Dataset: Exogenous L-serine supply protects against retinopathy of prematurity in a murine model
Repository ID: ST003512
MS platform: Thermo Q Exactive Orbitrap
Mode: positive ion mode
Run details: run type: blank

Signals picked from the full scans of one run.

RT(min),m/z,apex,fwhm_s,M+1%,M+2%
21.48,310.850,7.3e3,6,-,-
21.48,234.881,6.1e3,10,-,-
21.48,141.066,5.8e3,22,-,-
21.50,105.954,3.1e4,40,-,-
21.50,194.876,1.2e4,10,-,-
21.50,234.833,8.8e3,11,-,-
21.50,78.338,7.2e3,75,-,-
21.50,138.091,6.8e3,29,-,-
21.50,184.180,5.9e3,40,-,-
21.52,436.725,2.1e4,8,-,-
21.52,316.785,1.4e4,10,-,-
21.52,206.024,1.3e4,67,-,-
21.52,544.752,1.3e4,10,-,-
21.52,460.769,1.2e4,7,-,-
21.52,266.053,1.1e4,61,-,-
21.52,249.184,9.7e3,265,-,-
21.52,250.843,8.6e3,7,-,-
21.52,102.055,7.5e3,32,-,-
21.52,212.851,7.2e3,7,-,-
21.54,138.919,5.6e4,17,-,-
21.54,354.779,5.0e4,8,-,-
21.54,314.786,4.2e4,7,-,-
21.54,420.751,3.8e4,10,-,-
21.54,300.811,3.8e4,10,-,-
21.54,382.795,2.2e4,13,-,-
21.54,232.841,1.9e4,8,-,-
21.54,398.769,1.8e4,8,-,-
21.54,356.777,1.7e4,8,-,-
21.54,276.831,1.6e4,8,-,-
21.54,542.689,1.6e4,8,-,-
21.54,476.717,1.5e4,8,-,-
21.54,370.753,1.4e4,6,-,-
21.54,422.749,1.3e4,8,-,-
21.54,180.871,1.3e4,13,-,-
21.54,444.795,1.2e4,11,-,-
21.54,360.813,1.2e4,11,-,-
21.54,558.663,1.1e4,7,-,-
21.54,606.752,9.1e3,8,-,-
21.54,376.787,8.6e3,6,-,-
21.54,438.723,8.1e3,6,-,-
21.54,560.725,7.9e3,6,-,-
21.54,462.742,7.1e3,8,-,-
21.54,234.839,6.4e3,6,-,-
21.54,262.050,6.3e3,23,-,-
21.54,478.715,6.3e3,8,-,-
21.54,498.725,6.1e3,6,-,-
21.54,105.045,5.9e3,31,-,-
21.54,150.055,5.8e3,11,-,-
21.57,284.837,3.2e4,19,-,-
21.57,460.743,2.4e4,10,-,-
21.57,340.803,2.0e4,11,-,-
21.57,145.014,1.8e4,7,-,-
21.57,218.865,1.7e4,11,-,-
21.57,260.857,1.6e4,14,-,-
21.57,406.775,1.5e4,13,-,-
21.57,482.751,1.2e4,10,-,-
21.57,344.839,1.1e4,17,-,-
21.57,466.777,1.1e4,14,-,-
21.57,628.734,1.1e4,8,-,-
21.57,528.778,7.9e3,10,-,-
21.57,140.917,7.9e3,15,-,-
21.57,150.112,6.0e3,60,-,-
21.57,582.681,6.0e3,10,-,-
21.59,175.144,5.3e4,69,11,-
21.59,404.777,4.9e4,13,-,-
21.59,504.733,1.2e4,8,-,-
21.59,446.767,8.3e3,8,-,-
21.59,428.821,7.3e3,15,-,-
21.59,590.778,7.0e3,7,-,-
21.59,566.733,6.2e3,8,-,-
21.59,550.760,5.9e3,8,-,-
21.62,444.769,2.5e4,14,-,-
21.62,510.741,2.2e4,8,-,-
21.62,324.829,2.0e4,17,-,-
21.62,144.951,2.0e4,17,-,-
21.62,366.821,1.9e4,24,-,-
21.62,526.715,1.7e4,14,-,-
21.62,450.803,1.4e4,16,-,-
21.62,488.760,8.7e3,13,-,-
21.62,512.803,8.1e3,16,-,-
21.62,632.679,8.0e3,6,-,-
21.62,612.760,7.1e3,6,-,-
21.62,566.707,6.7e3,6,-,-
21.64,137.107,6.5e3,32,-,-
21.64,252.996,6.4e3,39,-,-
21.66,550.734,8.2e3,10,-,-
21.69,160.937,2.2e4,19,-,-
21.69,94.947,1.0e4,21,-,-
21.69,472.785,1.0e4,14,-,-
21.69,722.668,7.3e3,6,-,-
21.69,480.791,6.2e3,7,-,-
21.71,78.969,1.5e4,14,-,-
21.76,312.891,5.0e4,14,-,-
21.76,374.827,1.7e4,35,-,-
21.76,164.929,1.2e4,18,-,-
21.76,608.776,1.1e4,20,-,-
21.76,142.948,1.1e4,24,-,-
21.76,564.838,1.0e4,21,-,-
21.76,706.696,9.6e3,36,-,-
21.76,452.814,8.3e3,20,-,-
21.76,417.824,6.8e3,10,-,-
21.76,100.620,6.7e3,25,-,-
21.76,640.724,6.7e3,28,-,-
21.79,268.863,5.0e4,20,-,-
21.79,350.847,4.3e4,33,-,-
21.79,478.793,3.8e4,33,-,-
21.79,418.855,3.3e4,13,-,-
21.79,202.891,3.3e4,22,-,-
21.79,105.954,3.2e4,36,-,-
21.79,308.855,2.9e4,33,-,-
21.79,518.786,2.5e4,29,-,-
21.79,330.876,2.3e4,13,-,-
21.79,440.837,2.0e4,18,-,-
21.79,568.783,2.0e4,14,-,-
21.79,584.757,1.9e4,25,-,-
21.79,162.928,1.6e4,20,-,-
21.79,240.885,1.4e4,28,-,-
21.79,502.837,1.3e4,20,-,-
21.79,480.856,1.2e4,13,-,-
21.79,380.899,1.2e4,11,-,-
21.79,164.897,1.2e4,29,-,-
21.79,542.856,1.2e4,15,-,-
21.79,524.819,1.1e4,14,-,-
21.79,84.426,1.1e4,15,-,-
21.79,152.948,1.1e4,14,-,-
21.79,518.811,1.1e4,35,-,-
21.79,552.809,1.0e4,10,-,-
21.79,496.829,9.6e3,20,-,-
21.79,580.812,8.8e3,33,-,-
21.79,558.830,8.8e3,33,-,-
21.79,608.802,7.3e3,6,-,-
21.79,273.013,7.2e3,18,-,-
21.79,190.050,7.1e3,10,-,-
21.79,586.820,7.0e3,21,-,-
21.79,602.793,6.8e3,31,-,-
21.79,140.959,6.8e3,18,-,-
21.79,284.866,6.5e3,14,-,-
21.79,152.106,6.4e3,11,-,-
21.79,140.082,6.3e3,46,-,-
21.79,186.911,6.2e3,13,-,-
21.81,380.873,5.5e4,14,-,-
21.81,318.899,5.4e4,11,-,-
21.81,462.819,5.1e4,14,-,-
21.81,251.031,2.1e4,17,-,-
21.81,434.829,1.9e4,35,-,-
21.81,486.838,1.6e4,11,-,-
21.81,164.995,1.3e4,8,-,-
21.81,436.840,1.3e4,13,-,-
21.81,78.338,1.1e4,10,-,-
21.81,648.821,1.0e4,10,-,-
21.81,540.793,1.0e4,10,-,-
21.81,84.427,9.3e3,79,-,-
21.81,414.819,9.1e3,38,-,-
21.81,88.436,8.7e3,20,-,-
21.81,81.070,8.4e3,47,-,-
21.81,674.748,8.0e3,11,-,-
21.81,228.909,7.7e3,16,-,-
21.81,486.863,7.2e3,11,-,-
21.81,462.036,7.1e3,17,-,-
21.81,221.734,7.1e3,22,-,-
21.81,157.219,6.9e3,21,-,-
21.81,172.169,6.8e3,31,-,-
21.81,353.935,6.6e3,39,-,-
21.81,69.875,6.3e3,35,-,-
21.81,353.747,6.1e3,139,-,-
21.81,128.551,5.9e3,13,-,-
21.83,296.917,4.8e4,10,-,-
21.83,446.845,3.0e4,11,-,-
21.83,402.881,2.8e4,10,-,-
21.83,502.812,2.3e4,17,-,-
21.83,160.864,2.2e4,23,-,-
21.83,314.902,2.1e4,10,-,-
21.83,328.865,1.7e4,21,-,-
21.83,396.873,1.3e4,15,-,-
21.83,268.901,1.2e4,10,-,-
21.83,243.157,1.1e4,17,-,-
21.83,690.721,1.1e4,17,-,-
21.83,412.847,1.1e4,47,-,-
21.83,359.239,1.0e4,13,-,-
21.83,686.776,9.9e3,25,-,-
21.83,624.750,9.4e3,25,-,-
21.83,268.892,8.0e3,17,-,-
21.83,628.885,6.0e3,8,-,-
21.83,146.893,6.0e3,11,-,-
21.86,78.943,1.8e4,18,-,-
21.86,74.085,1.6e4,32,-,-
21.86,424.863,1.6e4,12,-,-
21.86,146.948,1.0e4,82,-,-
21.86,136.949,8.7e3,21,-,-
21.86,267.868,8.6e3,43,-,-
21.88,202.921,1.5e4,17,-,-
21.88,346.850,9.8e3,33,-,-
21.88,137.984,7.7e3,39,-,-
21.88,163.075,6.1e3,13,-,-
21.90,144.959,5.6e4,12,-,-
21.90,160.938,2.1e4,32,-,-
21.90,78.969,1.5e4,22,-,-
21.90,456.811,1.4e4,32,-,-
21.90,94.947,7.2e3,20,-,-
21.90,88.436,6.9e3,61,-,-
